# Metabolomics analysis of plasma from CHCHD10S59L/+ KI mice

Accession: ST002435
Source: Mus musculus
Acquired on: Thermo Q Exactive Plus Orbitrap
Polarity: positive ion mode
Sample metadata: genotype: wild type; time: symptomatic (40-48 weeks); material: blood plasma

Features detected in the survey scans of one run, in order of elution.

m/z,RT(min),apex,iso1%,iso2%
662.309,14.20,1.0e6,64,-
457.204,14.20,8.4e5,-,-
61.041,14.20,7.7e5,-,-
217.155,14.22,6.5e5,17,-
457.758,14.22,6.5e5,52,-
104.108,14.24,1.5e6,-,-
478.101,14.24,1.2e6,-,-
110.080,14.25,6.5e5,-,-
274.141,14.25,5.4e5,-,-
102.056,14.26,6.1e5,-,-
291.013,14.27,1.2e6,-,-
217.050,14.27,7.9e5,-,-
610.191,14.27,6.0e5,29,-
463.136,14.28,1.6e6,30,-
97.077,14.28,9.2e5,-,-
134.095,14.28,5.3e5,-,-
289.160,14.29,7.6e5,11,-
102.055,14.31,5.4e5,-,-
72.082,14.32,1.7e6,6,-
61.041,14.34,7.7e5,-,-
300.121,14.34,5.8e5,17,-
310.170,14.35,1.7e6,-,-
102.055,14.35,6.6e5,-,-
83.061,14.36,1.9e6,-,-
291.156,14.36,1.1e6,-,-
214.119,14.37,8.3e5,-,-
102.055,14.37,8.4e5,-,-
332.049,14.38,7.8e5,-,-
349.019,14.39,2.4e6,13,43
144.077,14.39,6.5e5,-,-
132.066,14.39,1.7e6,-,-
116.082,14.39,6.3e5,-,-
61.041,14.40,7.8e5,-,-
360.250,14.40,7.0e5,-,-
219.135,14.40,5.5e5,-,-
88.040,14.40,5.4e5,-,-
221.150,14.40,2.8e6,-,-
661.085,14.40,5.2e5,-,-
254.187,14.40,1.1e6,17,-
102.055,14.41,1.0e6,-,-
